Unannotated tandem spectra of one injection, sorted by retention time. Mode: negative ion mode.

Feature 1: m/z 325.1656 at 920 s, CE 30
[
1. 322.888/100
]

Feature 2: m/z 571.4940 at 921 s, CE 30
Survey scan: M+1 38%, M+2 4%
[
1. 64.002/86
2. 81.561/81
3. 88.932/81
4. 113.552/70
5. 113.584/77
6. 118.726/79
7. 130.665/100
8. 172.634/91
9. 239.385/96
10. 536.232/85
]

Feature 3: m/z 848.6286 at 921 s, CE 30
[
1. 122.985/2
2. 168.043/44
3. 169.047/4
4. 282.252/2
5. 773.618/15
6. 774.621/100
7. 775.624/7
]

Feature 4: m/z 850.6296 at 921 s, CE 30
[
1. 168.043/45
2. 169.046/10
3. 170.048/6
4. 180.974/2
5. 223.184/2
6. 240.032/2
7. 281.250/4
8. 283.259/4
9. 324.253/2
10. 667.857/3
11. 773.613/11
12. 774.622/12
13. 775.627/34
14. 776.627/100
15. 777.631/5
]

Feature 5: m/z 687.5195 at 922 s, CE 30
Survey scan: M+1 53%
[
1. 138.177/82
2. 258.101/85
3. 474.774/85
4. 610.382/100
]

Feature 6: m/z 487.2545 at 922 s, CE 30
[
1. 59.014/100
2. 87.009/42
3. 97.065/41
4. 230.981/40
]

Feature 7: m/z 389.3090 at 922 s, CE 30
[
1. 59.014/100
2. 87.009/4
3. 95.232/4
4. 98.339/3
5. 124.220/4
6. 296.490/3
7. 369.280/4
]

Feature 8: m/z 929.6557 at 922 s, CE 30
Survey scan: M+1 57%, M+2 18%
[
1. 141.017/100
2. 142.020/2
3. 168.043/4
4. 194.853/2
5. 702.558/3
6. 773.616/30
7. 774.618/5
]

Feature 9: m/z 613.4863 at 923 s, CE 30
[
1. 88.892/75
2. 94.586/84
3. 101.261/96
4. 107.346/88
5. 139.702/95
6. 197.516/87
7. 217.584/100
8. 274.611/96
9. 277.532/91
10. 353.533/90
11. 357.873/98
12. 362.560/91
]

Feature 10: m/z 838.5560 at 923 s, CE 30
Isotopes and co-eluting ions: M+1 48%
[
1. 108.944/5
2. 281.249/100
3. 281.285/8
4. 282.254/6
5. 293.249/5
6. 295.264/38
7. 348.158/5
8. 463.492/5
9. 756.554/28
]

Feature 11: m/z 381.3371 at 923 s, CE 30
[
1. 50.520/15
2. 53.487/16
3. 66.433/16
4. 76.677/16
5. 76.799/14
6. 94.441/15
7. 99.432/15
8. 121.371/16
9. 228.802/16
10. 381.334/100
]

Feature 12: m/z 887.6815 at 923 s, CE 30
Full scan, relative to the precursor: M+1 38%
[
1. 95.222/45
2. 95.550/50
3. 111.044/51
4. 154.000/51
5. 655.585/100
]

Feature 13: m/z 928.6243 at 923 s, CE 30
[
1. 141.017/100
2. 155.471/3
3. 251.235/4
4. 263.644/3
5. 773.619/12
]

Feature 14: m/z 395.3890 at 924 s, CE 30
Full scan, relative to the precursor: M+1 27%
[
1. 395.390/100
]

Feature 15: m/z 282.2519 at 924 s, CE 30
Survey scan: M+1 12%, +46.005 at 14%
[
1. 243.329/6
2. 282.253/100
]

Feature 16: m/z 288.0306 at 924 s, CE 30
[
1. 59.014/100
2. 185.963/5
3. 203.973/12
4. 227.973/16
5. 228.981/3
]

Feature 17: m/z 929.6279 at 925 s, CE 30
[
1. 141.017/100
2. 151.939/4
3. 168.043/7
4. 318.213/3
5. 484.548/3
6. 773.621/25
]

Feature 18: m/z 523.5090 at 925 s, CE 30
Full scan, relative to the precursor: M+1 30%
[
1. 104.982/2
2. 120.075/2
3. 168.884/2
4. 195.017/2
5. 523.509/100
]

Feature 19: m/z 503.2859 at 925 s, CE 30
[
1. 55.526/34
2. 59.014/100
3. 65.660/33
4. 90.174/34
5. 97.066/41
6. 166.680/31
7. 225.900/35
8. 403.629/31
]

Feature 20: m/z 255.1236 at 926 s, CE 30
[
1. 255.124/1
2. 255.160/1
3. 255.197/11
4. 255.232/100
5. 255.260/2
]

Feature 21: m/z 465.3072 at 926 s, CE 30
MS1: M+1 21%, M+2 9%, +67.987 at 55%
[
1. 59.014/100
2. 99.046/19
3. 148.898/19
4. 405.287/59
]

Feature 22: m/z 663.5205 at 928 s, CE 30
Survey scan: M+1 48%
[
1. 73.717/100
2. 78.419/81
3. 89.719/86
4. 93.885/88
5. 109.663/86
6. 123.802/81
7. 137.720/100
8. 142.269/96
9. 299.431/94
10. 375.169/86
11. 456.407/97
]

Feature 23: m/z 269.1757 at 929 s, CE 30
[
1. 59.014/75
2. 269.177/100
]

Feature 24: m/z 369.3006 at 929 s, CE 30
[
1. 59.014/30
2. 210.121/22
3. 351.242/25
4. 369.297/100
]

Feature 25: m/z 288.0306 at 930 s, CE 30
[
1. 59.014/100
2. 185.963/4
3. 203.973/12
4. 227.973/14
5. 228.981/4
]

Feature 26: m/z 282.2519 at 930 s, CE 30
[
1. 86.595/8
2. 239.200/7
3. 282.252/100
]

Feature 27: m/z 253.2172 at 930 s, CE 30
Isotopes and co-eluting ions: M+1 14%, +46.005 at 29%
[
1. 209.154/76
2. 253.217/100
]

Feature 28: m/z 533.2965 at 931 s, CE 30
[
1. 59.014/100
2. 62.172/60
3. 68.417/62
4. 76.344/60
5. 143.879/60
6. 451.187/57
]

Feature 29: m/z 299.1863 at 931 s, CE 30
[
1. 59.014/75
2. 87.009/56
3. 104.871/22
4. 116.023/26
5. 217.003/48
6. 281.214/25
7. 299.189/100
]

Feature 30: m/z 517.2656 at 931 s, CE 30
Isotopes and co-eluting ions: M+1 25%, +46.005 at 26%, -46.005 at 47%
[
1. 59.014/100
2. 67.061/42
3. 99.045/49
4. 138.112/38
5. 199.929/59
6. 297.287/42
]

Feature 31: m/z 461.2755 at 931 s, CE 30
[
1. 59.014/100
2. 74.046/11
3. 97.066/27
4. 179.334/14
]

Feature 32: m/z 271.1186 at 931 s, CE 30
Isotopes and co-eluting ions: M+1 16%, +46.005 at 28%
[
1. 59.014/64
2. 87.009/48
3. 213.153/33
4. 227.130/37
5. 271.121/100
]

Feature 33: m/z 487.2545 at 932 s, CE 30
[
1. 59.014/100
2. 204.125/34
3. 291.282/38
4. 400.698/35
]

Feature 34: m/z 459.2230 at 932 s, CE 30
[
1. 59.014/100
2. 222.275/33
3. 295.363/35
4. 426.523/40
]

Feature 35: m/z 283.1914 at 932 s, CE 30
[
1. 83.050/52
2. 283.194/100
]

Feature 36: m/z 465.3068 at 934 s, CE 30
[
1. 59.014/100
2. 61.988/43
3. 76.005/18
4. 79.870/15
5. 90.116/17
6. 116.135/17
7. 234.264/15
8. 267.251/14
9. 405.288/41
10. 435.764/15
]

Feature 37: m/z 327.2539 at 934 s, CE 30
[
1. 50.055/18
2. 59.014/68
3. 87.009/23
4. 132.847/18
5. 165.093/20
6. 234.014/19
7. 309.246/27
8. 327.257/100
]

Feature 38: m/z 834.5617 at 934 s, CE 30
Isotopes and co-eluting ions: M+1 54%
[
1. 121.030/17
2. 215.810/11
3. 269.249/13
4. 295.699/10
5. 303.234/100
6. 466.330/12
7. 539.382/11
8. 752.561/26
9. 760.020/10
]

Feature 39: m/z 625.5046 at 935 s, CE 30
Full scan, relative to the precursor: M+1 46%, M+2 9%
[
1. 100.933/81
2. 293.074/97
3. 300.680/100
4. 404.205/81
]

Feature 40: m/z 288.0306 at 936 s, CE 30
[
1. 59.014/100
2. 185.963/5
3. 203.973/11
4. 227.973/15
5. 228.981/4
]

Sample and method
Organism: Caenorhabditis elegans
Mass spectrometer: Thermo Orbitrap ID-X Tribrid
Sample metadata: medium: NGM plates with OP50, 51 mM NaCl; genotype: osm-8(dr170) ptr-23(dr180) double mutant; time: day 1 adult; material: whole worms (day 1 adults); method: negative mode lipidomics, C18; sample source: C.Elegans tissue
Study: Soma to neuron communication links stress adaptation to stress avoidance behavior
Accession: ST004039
